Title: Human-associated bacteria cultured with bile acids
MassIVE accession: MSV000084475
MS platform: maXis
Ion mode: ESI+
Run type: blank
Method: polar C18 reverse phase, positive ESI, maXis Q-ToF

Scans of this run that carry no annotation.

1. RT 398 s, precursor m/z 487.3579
strong (>30%): 487.357
medium (5-30%): 228.221 283.256 484.469 256.254
weak (<5%): 229.227 485.347 312.301 88.054 200.189 485.471 246.232 284.258 255.219 295.770 429.315 90.956 248.208

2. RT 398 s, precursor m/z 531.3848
strong (>30%): 531.386
weak (<5%): 158.949 529.365 454.162 91.962 184.879 90.958 190.916 278.174 222.944 200.940 256.966 173.054 261.057 219.941 517.107 521.885 284.807

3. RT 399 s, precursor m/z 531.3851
strong (>30%): 531.385
weak (<5%): 200.944 104.050 256.264 529.368 158.951 233.134 307.107 194.923 284.838 102.110 185.115 283.260 270.268 226.938 528.489 382.945 200.024

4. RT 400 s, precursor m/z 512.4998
strong (>30%): 256.255 283.252
medium (5-30%): 512.503 257.259 284.258 128.938 258.254 311.285 142.960 510.300 471.246 85.082 262.857 184.888 102.074 185.873 302.859 80.930

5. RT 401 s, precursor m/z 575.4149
strong (>30%): 575.411
medium (5-30%): 200.941 128.936 223.087 346.792
weak (<5%): 160.999 238.924 173.983 187.952 573.396 368.878 441.170 306.998 311.254 523.409 368.348 375.896 373.235

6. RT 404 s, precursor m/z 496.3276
strong (>30%): 158.950 226.942 90.958
medium (5-30%): 311.291 358.133 83.040 405.221 227.943 266.168 294.922 367.140 493.284 151.021 267.969 213.230 222.119 479.278 496.324

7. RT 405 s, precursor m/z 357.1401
strong (>30%): 355.277
medium (5-30%): 119.035 115.041 97.030 288.144 174.066 355.222 297.249 219.199 247.157 96.976 355.181
weak (<5%): 202.886 133.052 184.870 298.969 78.961 176.020

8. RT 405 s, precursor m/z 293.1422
strong (>30%): 90.956 158.948
medium (5-30%): 226.935 291.147 237.116 143.031 149.008

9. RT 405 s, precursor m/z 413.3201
strong (>30%): 413.316
medium (5-30%): 119.069 411.305 83.037 151.057 343.211 135.065 227.172 315.156 147.994 357.130 192.982 311.286 371.150 393.214
weak (<5%): 393.774

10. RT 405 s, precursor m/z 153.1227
strong (>30%): 153.123
medium (5-30%): 96.065
weak (<5%): 110.056 98.064 111.070 84.058 141.033 123.027 122.050 151.087

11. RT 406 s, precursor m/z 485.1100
strong (>30%): 485.111
medium (5-30%): 256.252 255.230 283.259 128.940 90.956 209.019 483.328 307.108 216.900 243.836 344.216 88.055 146.987 200.934 234.932 298.193 482.440

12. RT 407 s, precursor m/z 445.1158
strong (>30%): 443.330
medium (5-30%): 149.032 284.842
weak (<5%): 402.904 326.990 424.730 137.081 158.949 128.934 284.877 209.023 425.348 329.202 442.245 90.956 424.339

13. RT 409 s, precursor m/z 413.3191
strong (>30%): 413.319
medium (5-30%): 119.065 158.947 203.052 83.027 410.461
weak (<5%): 371.168 98.078 411.172 373.154 294.822 213.046

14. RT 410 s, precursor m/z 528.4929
strong (>30%): 283.253
medium (5-30%): 284.259 525.843 158.949 186.880 525.343 184.880 256.957 123.098 90.959 89.038 526.356 254.162 274.269 302.848 326.885 437.203 313.299

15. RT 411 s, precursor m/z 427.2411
strong (>30%): 90.957 158.946
medium (5-30%): 226.938 301.132 357.138 184.877 427.244 315.114 242.839 221.075 127.092 156.066 212.184 275.074 167.101 169.090 312.284 109.085

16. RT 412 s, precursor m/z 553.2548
strong (>30%): 553.253
medium (5-30%): 550.625 226.946 419.178 296.290 551.635 551.355
weak (<5%): 347.252 109.080 137.041 486.108 487.112 305.115 420.187 251.116 267.101 283.249 218.911

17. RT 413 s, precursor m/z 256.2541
strong (>30%): 256.252
medium (5-30%): 88.060 114.074 102.073 215.206 227.055 172.071 238.251 150.088 188.096 79.032
weak (<5%): 116.088 83.063

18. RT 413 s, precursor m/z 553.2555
strong (>30%): 553.255
medium (5-30%): 419.179 550.622 551.625 226.937
weak (<5%): 158.950 485.110 421.185 285.108 551.350 354.277 302.897 337.156 289.061 437.261 468.091 393.240 346.224

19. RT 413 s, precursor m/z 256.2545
strong (>30%): 256.254
medium (5-30%): 97.081 173.072 88.059 81.050 107.070 130.105 102.072 245.088 83.065 240.260 124.065
weak (<5%): 241.119

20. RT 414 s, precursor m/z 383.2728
strong (>30%): 383.273
medium (5-30%): 285.084 197.073 251.183 381.159 155.058
weak (<5%): 237.103 182.891 128.937

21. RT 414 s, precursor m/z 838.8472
strong (>30%): 226.941
medium (5-30%): 362.922 430.910 158.952 498.895 498.838 656.187 90.960 338.939 354.274 411.192 616.183 773.472 427.169 404.924 422.191 232.905 389.205

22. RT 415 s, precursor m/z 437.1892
strong (>30%): 437.187 184.872
medium (5-30%): 255.867 112.065 182.144 131.067 335.246 90.960 252.861 81.049 372.172 120.078 375.224 372.252 174.942 347.173 327.024 212.173

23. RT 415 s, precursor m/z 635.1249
strong (>30%): 226.939 635.125 633.451
medium (5-30%): 90.957 158.950 226.868 294.935 294.857 498.822 228.940 295.857 305.231 431.910 362.931 362.851 282.988 535.299 181.061

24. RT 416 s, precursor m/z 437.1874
strong (>30%): 437.190 252.867
medium (5-30%): 371.154 184.880 320.855 228.219 126.851 375.168 193.179 167.969 127.056 373.353 162.979 253.167 434.374 272.150 305.236 435.216

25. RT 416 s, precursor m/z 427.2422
strong (>30%): 90.957 158.951 226.938 425.286
medium (5-30%): 427.238 315.107 167.101 375.147 301.098 424.389 129.031 202.202 358.194 253.868 172.082 123.062 302.146 184.189

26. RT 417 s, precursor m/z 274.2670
strong (>30%): 274.265
medium (5-30%): 106.067 256.259 230.241 88.057 86.040 107.071 205.045 196.069 254.230
weak (<5%): 117.056 209.199 244.157 89.059 203.168 124.071 255.248 215.114

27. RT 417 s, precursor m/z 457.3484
strong (>30%): 457.351
medium (5-30%): 184.877 252.874 91.020 253.866 413.059 341.178 289.119 337.143 455.421 166.152 346.775 437.202 401.176 157.005 256.254 367.734
weak (<5%): 187.092

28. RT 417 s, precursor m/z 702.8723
strong (>30%): 226.941
medium (5-30%): 158.949 362.915 226.862 430.912 294.935 200.942 90.958 701.365
weak (<5%): 679.059 699.883 197.970 362.847 365.102 430.821 525.255 568.969 533.269

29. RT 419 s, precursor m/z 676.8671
strong (>30%): 200.940
medium (5-30%): 336.919 226.939 268.933 404.910
weak (<5%): 673.475 201.943 321.312 158.949 376.307

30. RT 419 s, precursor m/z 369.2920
strong (>30%): 369.293 184.875
medium (5-30%): 123.069 301.106 367.184 324.331 88.057 307.179 185.878 252.866 231.089 230.241 325.176 342.062 285.006
weak (<5%): 341.231

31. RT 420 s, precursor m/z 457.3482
strong (>30%): 457.345 184.874
medium (5-30%): 455.265 316.150 119.073 252.958 115.035 254.967 320.877 277.137 202.885 181.105 313.143 431.211 252.909 186.873 253.105 120.970

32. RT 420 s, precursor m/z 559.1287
strong (>30%): 559.131
medium (5-30%): 200.939 311.288 158.951 357.135 226.939 216.913 283.266 80.927 312.283 256.258 277.166 306.915 357.053 264.154
weak (<5%): 235.025 190.903 370.880

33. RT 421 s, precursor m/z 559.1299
strong (>30%): 559.129
weak (<5%): 311.288 357.062 216.912 158.947 283.252 357.148 80.927 226.937 301.049 90.957 312.289 227.029 299.045 287.001 288.144 288.996 225.036

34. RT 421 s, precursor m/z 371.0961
strong (>30%): 285.000 266.989 299.057 286.002 268.967 369.300 167.041
medium (5-30%): 267.996 268.994 303.012 269.969 91.038 284.966 250.957 142.110 284.047 311.176 307.152

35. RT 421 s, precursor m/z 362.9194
strong (>30%): 90.957 158.950
medium (5-30%): 226.939 184.877 307.111
weak (<5%): 109.071 361.138 361.310
